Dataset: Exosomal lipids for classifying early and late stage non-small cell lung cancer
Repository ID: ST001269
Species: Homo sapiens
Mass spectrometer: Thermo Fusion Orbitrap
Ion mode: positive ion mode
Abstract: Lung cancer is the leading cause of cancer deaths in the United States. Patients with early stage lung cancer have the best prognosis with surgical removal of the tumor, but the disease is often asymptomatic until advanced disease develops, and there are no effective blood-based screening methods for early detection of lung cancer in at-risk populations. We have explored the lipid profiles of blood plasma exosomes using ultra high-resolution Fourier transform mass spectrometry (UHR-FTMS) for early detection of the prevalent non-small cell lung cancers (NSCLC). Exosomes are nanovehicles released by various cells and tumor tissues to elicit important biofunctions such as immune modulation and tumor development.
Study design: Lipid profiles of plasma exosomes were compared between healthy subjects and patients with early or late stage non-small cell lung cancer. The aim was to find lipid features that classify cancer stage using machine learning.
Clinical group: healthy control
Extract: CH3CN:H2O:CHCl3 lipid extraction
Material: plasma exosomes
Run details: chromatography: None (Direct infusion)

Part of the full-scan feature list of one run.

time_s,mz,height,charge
402,327.217,1.3e5,-
402,211.096,1.1e5,-
402,282.279,9.8e4,-
402,206.175,8.9e4,-
402,309.242,8.6e4,-
402,167.107,7.7e4,-
402,311.185,7.6e4,-
402,180.138,7.3e4,-
402,516.302,6.9e4,-
402,217.107,6.8e4,-
402,263.201,6.7e4,-
402,213.112,6.7e4,-
402,472.275,6.6e4,-
402,203.107,6.3e4,-
402,692.480,6.2e4,-
402,241.107,5.5e4,-
402,402.227,5.2e4,-
402,234.206,5.0e4,-
402,284.194,4.5e4,-
402,522.203,4.0e4,-
402,239.162,3.7e4,-
402,374.238,3.6e4,-
402,320.207,3.4e4,-
408,277.216,3.4e5,-
408,196.105,3.3e5,-
408,476.307,2.9e5,1
408,239.128,2.8e5,-
408,271.154,2.6e5,-
408,237.148,2.1e5,-
408,217.159,1.9e5,-
408,300.326,1.2e5,-
408,257.138,1.2e5,-
408,297.170,1.1e5,-
408,219.138,1.0e5,-
408,199.133,9.1e4,-
408,293.211,8.2e4,-
408,183.102,7.7e4,-
408,258.170,7.4e4,-
408,207.102,6.6e4,-
408,1216.041,6.4e4,-
408,897.731,6.3e4,-
408,315.180,5.8e4,-
408,346.222,5.5e4,-
408,293.175,5.5e4,-
408,291.195,5.0e4,-
408,284.222,4.8e4,-
408,205.122,4.5e4,-
408,298.186,4.2e4,-
408,326.232,3.9e4,-
413,222.157,2.2e5,-
413,281.211,1.5e5,-
413,227.128,1.3e5,-
413,267.195,1.2e5,-
413,240.152,1.1e5,-
413,317.209,8.3e4,-
413,249.148,8.1e4,-
413,420.885,8.0e4,-
413,275.200,5.8e4,-
413,229.143,5.2e4,-
418,1215.880,6.6e4,-
424,202.078,5.7e6,-
435,204.089,2.6e4,-
441,202.078,5.1e5,-
441,216.081,9.3e2,-
447,205.097,1.4e3,-
447,1170.546,4.1e2,-
453,203.085,1.4e5,-
453,1215.088,1.2e3,-
453,219.080,7.1e2,-
453,205.088,5.9e2,-
459,1215.113,1.7e3,-
459,1215.226,9.2e2,-
459,1587.228,5.7e2,-
459,202.070,2.8e2,-
459,198.046,2.6e2,-
459,777.744,2.4e2,-
464,202.078,5.1e5,1
464,203.085,1.4e5,-
464,1215.185,1.5e3,-
464,1215.101,1.3e3,-
464,200.062,1.2e3,-
464,190.065,9.2e2,-
464,1215.123,8.0e2,-
470,203.079,6.4e2,-
470,206.109,5.7e2,-
476,203.081,9.3e4,-
476,204.093,7.0e3,-
476,1215.362,1.8e3,-
482,202.084,4.8e2,-
482,201.077,2.7e2,-
488,203.085,1.4e5,-
488,1215.601,7.5e2,-
488,1215.588,7.0e2,-
488,193.101,4.0e2,-
494,1215.475,2.5e3,-
494,215.068,2.3e2,-
500,1215.427,1.4e3,-
500,1215.401,1.1e3,-
500,1587.488,6.3e2,-
500,178.078,5.0e2,-
506,202.078,5.1e5,-
506,1215.417,1.1e3,-
506,777.862,7.8e2,-
506,460.275,3.7e2,-
511,216.076,3.6e2,-
517,203.085,1.4e5,1
517,1215.201,1.8e3,-
517,192.093,8.5e2,-
517,1215.235,7.9e2,-
517,1587.077,6.7e2,-
517,1586.996,6.3e2,-
517,777.677,5.0e2,-
517,460.166,4.1e2,-
517,1587.098,3.8e2,-
517,187.195,2.9e2,-
523,1215.098,1.7e3,-
523,1215.086,1.3e3,-
523,1587.058,9.6e2,-
523,1215.017,9.1e2,-
523,190.073,7.1e2,-
523,1215.128,6.8e2,-
523,345.628,6.5e2,-
529,1215.188,1.2e3,-
529,1215.170,1.1e3,-
529,777.687,3.7e2,-
529,1170.552,3.5e2,-
535,202.078,5.1e5,-
535,203.085,1.4e5,-
535,777.645,6.8e2,-
535,1215.064,6.5e2,-
535,960.084,6.3e2,-
535,777.657,5.6e2,-
535,1587.033,5.1e2,-
535,777.670,4.2e2,-
535,460.161,3.7e2,-
535,201.645,3.2e2,-
541,1215.353,6.9e2,-
541,201.969,4.6e2,-
547,214.065,1.0e3,-
547,206.105,5.3e2,-
553,204.093,7.3e3,-
570,353.136,1.5e6,1
570,402.228,7.7e5,1
570,384.217,7.1e5,1
570,594.161,4.8e5,-
570,665.272,4.5e5,1
570,683.283,4.4e5,-
570,732.374,4.0e5,1
570,638.520,2.6e5,1
570,594.494,2.4e5,1
570,714.364,2.2e5,1
570,436.309,2.1e5,-
570,678.328,2.1e5,-
570,682.547,1.9e5,1
570,418.222,1.6e5,-
570,660.317,1.6e5,-
570,348.181,1.5e5,-
570,750.341,1.3e5,-
570,366.191,8.8e4,-
570,907.259,6.7e4,-
576,784.585,2.5e5,-
576,427.378,2.2e5,-
576,449.360,2.1e5,-
576,854.584,1.9e5,-
576,881.755,1.3e5,-
576,1054.297,9.1e4,1
576,609.376,7.7e4,-
576,512.416,7.4e4,-
576,898.610,7.2e4,-
576,724.512,7.1e4,-
576,770.599,6.9e4,-
576,502.348,6.9e4,-
576,369.110,6.6e4,-
576,468.390,6.3e4,-
576,780.550,6.1e4,-
576,445.408,6.0e4,-
576,768.538,5.9e4,-
576,528.499,5.8e4,-
576,540.447,5.1e4,-
576,472.363,4.9e4,-
576,496.421,4.8e4,-
576,814.625,4.5e4,-
576,548.407,4.3e4,-
576,797.742,4.2e4,-
576,644.494,4.1e4,-
581,898.786,4.2e5,-
581,1215.668,5.8e4,-
581,1215.623,5.0e4,-
581,981.277,4.8e4,-
581,686.200,4.6e4,-
586,516.390,5.7e4,-
586,511.328,4.0e4,-
586,340.357,4.0e4,-
586,304.212,3.7e4,-
592,879.741,2.2e5,-
592,881.756,1.4e5,-
592,732.552,4.7e4,-
592,414.797,4.2e4,-
592,500.467,4.1e4,-
597,298.186,5.4e4,-
602,809.588,3.7e4,-
608,416.228,4.6e4,-
608,238.165,3.7e4,-
